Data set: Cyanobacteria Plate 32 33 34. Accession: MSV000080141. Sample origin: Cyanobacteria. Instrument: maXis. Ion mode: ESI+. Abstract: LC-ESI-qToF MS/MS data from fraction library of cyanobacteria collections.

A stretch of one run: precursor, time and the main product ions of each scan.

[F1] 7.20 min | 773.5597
ProductMz | Intensity
273.1793 | 999
274.1824 | 199
291.1928 | 54
523.3688 | 47
524.3745 | 27
773.5600 | 541

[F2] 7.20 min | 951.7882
ProductMz | Intensity
267.1638 | 239
285.1724 | 362
303.1835 | 999
304.1853 | 157
321.1944 | 192
495.3709 | 331
496.3752 | 139
513.3834 | 396
723.5831 | 369
724.5822 | 214

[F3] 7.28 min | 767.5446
ProductMz | Intensity
267.1624 | 432
268.1660 | 144
285.1744 | 482
303.1843 | 999
304.1878 | 265
321.1950 | 238
495.3698 | 545
496.3731 | 190
513.3834 | 333
514.3847 | 256

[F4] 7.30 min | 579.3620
ProductMz | Intensity
267.1647 | 102
273.1805 | 724
274.1840 | 98
285.1724 | 212
303.1838 | 352
304.1875 | 125
329.1730 | 999
330.1724 | 158
495.3714 | 139
513.3865 | 104

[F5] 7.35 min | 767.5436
ProductMz | Intensity
267.1626 | 364
273.1750 | 205
285.1732 | 640
286.1758 | 165
303.1844 | 999
304.1863 | 261
321.1952 | 308
495.3713 | 408
496.3766 | 267
513.3805 | 376

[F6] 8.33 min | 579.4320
ProductMz | Intensity
299.1942 | 44
301.2117 | 999
302.2135 | 174
303.2130 | 44
319.2214 | 21
325.2052 | 26
577.4100 | 20
579.4318 | 814

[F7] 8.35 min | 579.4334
ProductMz | Intensity
301.2114 | 999
302.2148 | 156
579.4338 | 576

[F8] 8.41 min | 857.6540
ProductMz | Intensity
123.1175 | 24
221.2274 | 23
301.2116 | 999
302.2137 | 156
580.4224 | 35
857.6559 | 215

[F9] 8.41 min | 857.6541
ProductMz | Intensity
239.2363 | 23
301.2113 | 999
302.2140 | 170
579.4276 | 45
580.4318 | 21
857.6528 | 326

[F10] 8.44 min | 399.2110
ProductMz | Intensity
118.9647 | 68
296.2945 | 90
315.1633 | 84
316.1666 | 67
334.1776 | 68
351.1832 | 131
353.1884 | 107
369.1908 | 193
371.1928 | 66
399.2103 | 999

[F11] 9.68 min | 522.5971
ProductMz | Intensity
449.3032 | 48
522.5977 | 999

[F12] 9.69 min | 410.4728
ProductMz | Intensity
301.1406 | 423
410.4698 | 999

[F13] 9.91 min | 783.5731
ProductMz | Intensity
393.2983 | 999
394.3001 | 297
395.3048 | 71
413.2668 | 439
414.2684 | 117

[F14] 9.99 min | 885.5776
ProductMz | Intensity
413.2651 | 351
414.2683 | 67
415.2730 | 23
494.5648 | 47
495.2998 | 999
496.3039 | 264
496.3727 | 22
497.3062 | 57
513.3167 | 25
885.5732 | 57

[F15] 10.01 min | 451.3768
ProductMz | Intensity
413.2668 | 999
414.2696 | 186
451.3761 | 251

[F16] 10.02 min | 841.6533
ProductMz | Intensity
291.1897 | 62
301.1430 | 185
393.2991 | 58
413.2650 | 999
414.2700 | 565
447.3445 | 54
451.3778 | 809
452.3797 | 179
551.5057 | 59
552.5145 | 43

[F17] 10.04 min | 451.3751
ProductMz | Intensity
301.1405 | 52
408.2336 | 56
413.2670 | 999
414.2689 | 140
431.2795 | 41
451.3740 | 146

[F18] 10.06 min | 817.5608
ProductMz | Intensity
301.1390 | 84
413.2658 | 999
414.2749 | 222
415.2659 | 122
424.4800 | 55
427.2795 | 618
428.2858 | 243
429.2402 | 127
429.2920 | 121
551.5012 | 88

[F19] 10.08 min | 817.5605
ProductMz | Intensity
189.0141 | 114
301.1467 | 118
413.2661 | 999
414.2704 | 214
427.2815 | 666
428.2858 | 319
429.2382 | 345
429.3007 | 191
431.2501 | 79
431.2840 | 96

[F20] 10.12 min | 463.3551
ProductMz | Intensity
107.0878 | 257
214.2542 | 382
225.1270 | 257
242.2823 | 389
461.3232 | 320
463.3578 | 999

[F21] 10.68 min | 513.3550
ProductMz | Intensity
101.0586 | 57
131.0808 | 57
145.1049 | 85
185.1346 | 38
264.1576 | 37
318.7930 | 59
453.7911 | 48
471.7965 | 46
489.7937 | 47
513.3553 | 999

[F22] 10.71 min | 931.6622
ProductMz | Intensity
173.0964 | 26
263.1624 | 49
264.1705 | 41
441.2968 | 201
442.3017 | 41
483.3476 | 32
513.3551 | 999
514.3591 | 367
515.3574 | 80
516.3586 | 24

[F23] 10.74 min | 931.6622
ProductMz | Intensity
263.1631 | 165
264.1628 | 37
441.2983 | 250
442.3037 | 104
509.3587 | 68
513.3568 | 999
514.3602 | 442
515.3604 | 102
931.6651 | 40

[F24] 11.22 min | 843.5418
ProductMz | Intensity
491.2041 | 87
492.2047 | 80
503.2449 | 970
504.2472 | 266
521.2544 | 173
565.2455 | 999
566.2485 | 468
567.2587 | 96
841.6912 | 385
843.5401 | 763

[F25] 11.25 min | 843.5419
ProductMz | Intensity
491.2052 | 102
503.2448 | 737
504.2505 | 401
521.2542 | 286
523.2563 | 106
565.2441 | 999
566.2457 | 390
567.2481 | 132
841.6854 | 122
843.5423 | 689

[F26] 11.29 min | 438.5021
ProductMz | Intensity
301.2051 | 40
438.5014 | 999

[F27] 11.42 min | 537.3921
ProductMz | Intensity
129.0683 | 478
131.0865 | 903
145.0988 | 730
147.1136 | 478
175.1510 | 431
177.1325 | 514
185.1348 | 670
232.1416 | 491
478.3920 | 640
487.3782 | 999

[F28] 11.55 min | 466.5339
ProductMz | Intensity
464.2093 | 125
466.5336 | 999

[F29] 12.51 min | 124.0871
ProductMz | Intensity
122.0984 | 38
124.0869 | 999
